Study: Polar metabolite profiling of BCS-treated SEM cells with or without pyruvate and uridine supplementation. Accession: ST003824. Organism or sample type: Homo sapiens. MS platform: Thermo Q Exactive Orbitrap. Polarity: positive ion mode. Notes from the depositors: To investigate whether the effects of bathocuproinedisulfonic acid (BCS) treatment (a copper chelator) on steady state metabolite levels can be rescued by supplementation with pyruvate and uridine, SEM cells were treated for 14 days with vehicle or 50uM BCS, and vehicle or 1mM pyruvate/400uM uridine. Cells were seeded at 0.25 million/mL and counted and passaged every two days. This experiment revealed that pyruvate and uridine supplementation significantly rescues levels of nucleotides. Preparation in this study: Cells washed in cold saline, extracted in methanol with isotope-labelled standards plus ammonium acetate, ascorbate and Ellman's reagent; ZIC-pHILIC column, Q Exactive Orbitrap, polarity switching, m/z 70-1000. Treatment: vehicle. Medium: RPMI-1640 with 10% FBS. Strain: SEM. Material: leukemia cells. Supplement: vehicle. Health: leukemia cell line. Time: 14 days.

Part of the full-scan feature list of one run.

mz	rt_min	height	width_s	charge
594.722	18.50	5.3e4	6	-
430.791	18.50	5.3e4	11	-
556.764	18.50	4.8e4	11	-
572.738	18.50	4.7e4	9	-
596.784	18.50	4.0e4	11	-
694.671	18.50	3.7e4	8	-
202.891	18.53	2.0e5	14	-
366.819	18.53	1.9e5	12	-
510.740	18.53	1.6e5	12	-
444.768	18.53	1.5e5	12	-
244.883	18.53	1.0e5	14	-
160.894	18.53	1.0e5	14	-
488.758	18.53	9.1e4	11	-
160.908	18.53	8.2e4	15	-
574.801	18.53	5.9e4	11	-
428.818	18.53	5.7e4	14	-
612.754	18.53	5.3e4	9	-
734.693	18.53	5.1e4	8	-
632.675	18.53	5.0e4	11	-
672.694	18.53	4.9e4	9	-
404.775	18.55	2.4e5	12	-
324.828	18.55	1.3e5	12	-
526.714	18.55	1.3e5	11	-
344.838	18.55	1.2e5	12	-
466.776	18.55	9.8e4	11	-
528.777	18.55	8.1e4	12	-
192.138	18.55	6.9e4	107	-
406.773	18.55	6.9e4	9	-
156.945	18.55	5.6e4	28	-
750.662	18.55	5.4e4	11	-
566.730	18.55	5.4e4	11	-
590.775	18.55	5.1e4	11	-
650.711	18.55	5.0e4	12	-
628.728	18.55	4.9e4	15	-
688.663	18.55	4.8e4	8	-
528.712	18.55	4.8e4	9	-
648.649	18.55	4.7e4	12	-
610.692	18.55	4.4e4	8	-
141.091	18.55	4.3e4	98	-
368.817	18.55	4.2e4	9	-
604.687	18.55	3.9e4	30	-
217.106	18.58	5.1e5	114	-
338.804	18.58	4.1e5	15	-
260.857	18.58	2.2e5	17	-
382.793	18.58	2.1e5	17	-
218.865	18.58	2.0e5	15	-
420.749	18.58	1.6e5	28	-
136.021	18.58	1.5e5	117	-
340.802	18.58	1.1e5	17	-
460.742	18.58	1.0e5	14	-
444.793	18.58	9.9e4	12	-
542.689	18.58	9.5e4	12	-
504.733	18.58	8.2e4	14	-
482.750	18.58	7.3e4	28	-
89.059	18.58	7.0e4	102	-
422.747	18.58	6.0e4	19	-
446.766	18.58	5.6e4	9	-
462.740	18.58	4.0e4	12	-
588.712	18.58	3.8e4	8	-
704.639	18.58	3.7e4	26	-
544.752	18.61	8.0e4	25	-
164.897	18.61	7.1e4	18	-
152.128	18.61	5.9e4	102	-
384.791	18.61	5.8e4	12	-
176.866	18.61	5.6e4	8	-
544.687	18.61	5.4e4	12	-
606.750	18.61	5.3e4	28	-
262.855	18.61	5.2e4	19	-
666.686	18.61	4.6e4	14	-
766.637	18.61	4.0e4	19	-
160.910	18.61	3.9e4	9	-
356.854	18.63	3.8e5	8	-
173.080	18.63	1.1e5	101	-
160.896	18.63	6.8e4	11	-
429.237	18.63	4.5e4	26	-
96.927	18.66	5.9e5	20	-
300.810	18.66	3.0e5	19	-
276.830	18.66	2.4e5	17	-
360.812	18.66	1.1e5	20	-
558.659	18.66	8.7e4	23	-
476.716	18.66	7.3e4	25	-
172.919	18.66	6.0e4	25	-
416.739	18.66	5.0e4	20	-
158.117	18.66	4.0e4	95	-
314.786	18.68	4.7e5	15	-
232.841	18.68	3.1e5	17	-
354.778	18.68	2.9e5	25	-
398.767	18.68	1.6e5	19	-
316.783	18.68	1.6e5	14	-
376.785	18.68	1.4e5	15	-
370.751	18.68	1.2e5	19	-
180.871	18.68	1.2e5	20	-
436.723	18.68	1.2e5	23	-
356.776	18.68	1.1e5	17	-
138.919	18.68	1.1e5	23	-
460.768	18.68	8.5e4	25	-
234.839	18.68	7.9e4	17	-
498.724	18.68	6.8e4	22	-
278.828	18.68	6.8e4	19	-
520.707	18.68	6.6e4	26	-
400.765	18.68	5.8e4	23	-
620.658	18.68	5.7e4	17	-
582.705	18.68	5.7e4	25	-
338.830	18.68	5.0e4	17	-
782.612	18.68	4.6e4	20	-
720.613	18.68	4.2e4	14	-
560.658	18.68	4.0e4	22	-
462.766	18.68	3.9e4	19	-
124.039	18.68	3.8e4	96	-
622.721	18.71	7.0e4	20	-
644.703	18.71	5.2e4	26	-
228.195	18.73	1.7e5	105	-
178.879	18.73	5.1e4	22	-
378.783	18.73	4.9e4	19	-
610.177	18.73	4.9e4	98	-
744.659	18.73	4.6e4	23	-
514.698	18.73	3.7e4	16	-
414.741	18.76	1.0e5	17	-
560.722	18.76	8.8e4	19	-
660.678	18.76	6.9e4	19	-
476.742	18.76	6.6e4	19	-
598.679	18.76	6.1e4	19	-
372.749	18.76	5.7e4	17	-
536.681	18.76	5.4e4	20	-
438.721	18.76	5.1e4	22	-
492.690	18.76	5.0e4	20	-
638.695	18.76	4.3e4	16	-
254.864	18.76	3.7e4	20	-
576.697	18.79	4.9e4	16	-
574.634	18.79	4.5e4	17	-
798.587	18.79	4.2e4	16	-
682.656	18.81	5.3e4	23	-
213.159	18.81	5.2e4	105	-
388.802	18.84	2.0e5	6	-
268.863	18.84	1.7e5	11	-
191.127	18.84	6.5e4	101	-
112.112	18.84	6.1e4	9	-
245.233	18.84	3.8e4	87	-
444.768	18.97	5.4e4	14	-
428.794	19.05	4.4e4	14	-
306.857	19.07	1.6e5	19	-
372.828	19.07	7.4e4	17	-
312.899	19.13	4.9e4	48	-
287.221	19.13	4.6e4	98	-
160.180	19.13	4.3e4	93	-
202.917	19.13	3.7e4	25	-
250.891	19.18	3.4e5	17	-
290.883	19.18	2.3e5	13	-
184.920	19.18	1.7e5	20	-
462.818	19.18	5.9e4	14	-
412.820	19.18	5.8e4	16	-
334.872	19.18	4.7e4	16	-
190.049	19.20	4.4e4	99	-
218.895	19.20	4.1e4	41	-
274.910	19.26	5.2e5	6	-
168.946	19.26	3.5e5	9	-
340.880	19.26	2.1e5	9	-
356.854	19.26	1.4e5	11	-
380.873	19.26	1.2e5	6	-
239.148	19.26	1.2e5	107	-
396.846	19.26	9.1e4	11	-
318.898	19.26	7.9e4	8	-
208.938	19.26	7.2e4	8	-
224.912	19.26	4.0e4	17	-
440.835	19.26	3.8e4	25	-
226.936	19.28	4.1e4	50	-
172.133	19.31	1.1e5	104	-
304.247	19.31	6.2e4	107	-
390.875	19.31	4.6e4	55	-
214.090	19.39	6.2e4	95	-
250.987	19.39	5.7e4	87	-
116.107	19.39	4.6e4	102	-
104.070	19.41	9.2e4	104	-
97.991	19.41	6.1e4	81	-
187.180	19.41	4.6e4	98	-
274.910	19.44	3.7e5	6	-
340.880	19.44	1.9e5	6	-
380.872	19.44	1.3e5	8	-
244.190	19.44	9.4e4	108	-
140.971	19.44	8.8e4	52	-
180.964	19.44	6.2e4	11	-
146.980	19.46	1.2e5	73	-
182.165	19.46	5.0e4	72	-
362.896	19.52	5.0e4	48	-
120.023	19.62	5.4e4	61	-
139.050	19.62	4.2e4	96	-
169.122	19.65	4.1e4	93	-
139.123	19.70	3.9e5	98	1
144.982	19.70	3.5e5	69	-
340.880	19.70	1.3e5	9	-
154.044	19.70	1.1e5	108	-
234.133	19.70	1.1e5	110	-
125.107	19.70	1.0e5	45	-
380.872	19.70	8.7e4	17	-
218.948	19.70	6.5e4	50	-
170.117	19.70	4.1e4	99	-
207.159	19.70	3.7e4	78	-
143.154	19.75	9.1e4	64	-
180.044	19.75	4.8e4	72	-
138.055	19.75	4.0e4	98	-
143.039	19.78	2.2e5	70	-
239.138	19.78	2.1e5	90	-
399.248	19.78	1.1e5	108	-
119.039	19.78	6.8e4	70	-
212.212	19.78	4.7e4	72	-
186.944	19.80	6.9e4	50	-
82.013	19.80	3.8e4	78	-
233.174	19.80	3.7e4	92	-
309.226	19.83	7.5e4	98	-
163.132	19.86	2.0e5	857	-
211.096	19.86	4.2e4	93	-
190.107	19.88	4.7e4	92	-
169.085	19.88	4.5e4	98	-
197.017	19.91	1.3e5	55	-
139.018	19.91	8.5e4	72	-
273.959	19.91	6.9e4	42	-
202.921	19.91	5.8e4	48	-
375.935	19.91	5.2e4	33	-
130.086	19.91	4.0e4	98	-
123.040	19.93	1.7e5	73	-
374.901	19.93	1.6e5	42	1
164.067	19.93	1.3e5	73	-
226.180	19.93	1.3e5	102	-
296.925	19.93	1.2e5	48	-
198.001	19.93	8.7e4	56	-
233.967	19.93	6.2e4	41	-
452.879	19.93	4.8e4	33	-
378.871	19.93	4.4e4	58	-
155.990	19.93	4.2e4	47	-
1000.781	28.07	5.5e4	3	1
